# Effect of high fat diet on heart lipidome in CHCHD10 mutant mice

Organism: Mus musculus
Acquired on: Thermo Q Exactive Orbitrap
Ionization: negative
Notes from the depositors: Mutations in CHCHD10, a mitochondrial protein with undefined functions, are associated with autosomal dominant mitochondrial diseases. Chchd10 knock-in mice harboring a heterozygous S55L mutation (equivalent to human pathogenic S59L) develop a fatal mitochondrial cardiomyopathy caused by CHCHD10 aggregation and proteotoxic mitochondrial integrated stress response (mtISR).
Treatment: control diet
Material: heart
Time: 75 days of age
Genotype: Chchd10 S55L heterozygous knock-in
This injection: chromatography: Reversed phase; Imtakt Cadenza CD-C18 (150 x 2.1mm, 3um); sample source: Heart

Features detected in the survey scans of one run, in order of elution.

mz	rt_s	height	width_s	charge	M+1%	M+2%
744.5896	1331	5.5e4	9	-	-	-
846.6799	1331	5.4e4	14	-	-	-
859.5284	1331	4.2e4	12	-	-	-
784.6228	1333	2.2e5	9	1	50	-
698.6311	1333	1.9e5	9	1	47	14
715.6203	1333	1.8e5	11	1	47	-
638.5708	1333	1.1e5	15	1	48	-
857.6751	1333	7.9e4	7	-	-	-
254.0648	1333	7.3e4	43	-	-	-
1516.9346	1333	5.4e4	9	-	-	-
810.6393	1333	4.9e4	21	-	-	-
907.6767	1333	4.6e4	11	1	71	-
984.6896	1333	4.5e4	7	1	60	-
1461.9438	1333	4.2e4	9	-	-	-
760.6078	1334	3.4e5	14	1	43	14
916.7021	1334	3.3e5	11	1	56	19
1494.9524	1334	2.8e5	12	-	-	-
890.6871	1334	2.5e5	11	1	51	-
410.1621	1334	1.2e5	35	1	20	-
728.6430	1334	8.8e4	9	-	-	-
933.6937	1334	7.5e4	9	1	76	-
688.6035	1334	7.4e4	11	1	50	-
718.6384	1334	7.1e4	8	-	-	-
858.7076	1334	6.9e4	5	-	-	-
1304.1969	1334	6.0e4	8	1	86	74
735.6274	1334	4.6e4	8	-	-	-
620.5970	1335	4.2e5	7	1	40	7
758.6068	1335	1.4e5	8	1	41	-
807.6829	1335	1.2e5	8	1	51	-
765.5220	1335	1.0e5	9	-	-	-
932.7765	1335	9.9e4	8	1	73	-
424.1780	1335	7.8e4	37	-	-	-
654.6047	1335	7.3e4	7	1	45	-
1417.9164	1335	7.2e4	14	1	73	-
755.4936	1335	4.6e4	6	-	-	-
734.5922	1336	4.0e5	8	1	49	12
780.5824	1336	2.0e5	8	1	53	-
624.5937	1336	1.8e5	6	1	38	-
745.4631	1336	1.6e5	8	1	56	68
1367.9023	1336	1.6e5	11	1	96	52
781.4407	1336	1.2e5	8	1	54	104
676.6253	1336	1.1e5	8	1	54	-
1566.9610	1336	1.1e5	17	1	42	-
870.7048	1336	9.5e4	8	1	55	-
692.5576	1336	8.9e4	7	-	-	-
407.1875	1336	7.7e4	38	-	-	-
1515.9312	1336	6.4e4	9	-	-	-
641.5848	1336	6.0e4	9	-	-	-
1278.1799	1336	5.4e4	4	-	-	-
706.9398	1336	5.0e4	21	-	-	-
761.5260	1336	4.8e4	8	-	-	-
667.5620	1336	4.5e4	6	-	-	-
782.5115	1336	4.1e4	11	1	79	-
1543.9648	1337	3.1e5	11	1	116	-
887.7243	1337	2.7e5	9	1	55	18
1125.7934	1337	1.2e5	24	1	73	-
786.6362	1337	1.2e5	12	1	44	-
1004.7704	1337	9.9e4	8	1	58	-
904.7126	1337	7.1e4	9	1	57	-
748.4023	1337	5.6e4	6	-	-	-
955.7108	1337	4.5e4	8	-	-	-
788.5477	1337	4.4e4	20	-	-	-
1390.8884	1337	4.2e4	5	-	-	-
878.6648	1337	4.1e4	7	-	-	-
1393.9179	1338	2.9e5	12	1	87	-
650.6099	1338	1.6e5	9	1	46	-
1030.7856	1338	7.6e4	17	1	55	-
1085.7800	1338	4.2e4	15	1	87	-
1415.8995	1340	5.6e4	12	1	86	-
496.1028	1340	5.5e4	8	-	-	-
1441.9152	1341	1.4e5	8	1	81	-
248.9219	1341	4.9e4	46	-	-	-
1541.9515	1341	4.3e4	6	1	111	-
980.7706	1342	8.1e4	8	1	53	-
1530.9257	1343	1.7e5	8	1	81	-
1552.9079	1343	1.4e5	7	1	97	60
1491.9283	1343	1.2e5	10	1	101	-
1483.9039	1343	6.0e4	8	1	92	-
1006.7842	1343	5.0e4	11	1	70	-
789.7707	1343	4.6e4	17	1	71	-
1535.9223	1344	1.2e5	11	1	78	-
738.6624	1344	7.1e4	12	1	48	-
755.6529	1344	6.0e4	12	-	-	-
1011.7640	1346	4.8e5	11	1	85	38
828.6495	1346	3.3e5	8	1	58	17
985.7479	1346	1.2e5	8	1	65	19
696.6424	1346	1.0e5	9	-	-	-
793.6563	1346	6.6e4	9	1	57	-
1195.8139	1346	6.4e4	12	1	59	-
1579.9155	1346	5.0e4	7	-	-	-
706.6354	1347	5.6e5	14	1	45	12
723.6259	1347	2.1e5	11	1	38	-
1580.9378	1347	1.4e5	8	1	81	56
747.4802	1347	8.5e4	8	2	91	-
632.9376	1347	4.6e4	15	1	63	-
1037.7795	1348	5.6e5	9	1	73	33
685.6110	1348	2.4e5	7	1	43	-
1533.9248	1348	1.1e5	22	1	74	-
380.2718	1348	1.1e5	24	-	-	-
1585.9347	1348	9.2e4	8	1	97	48
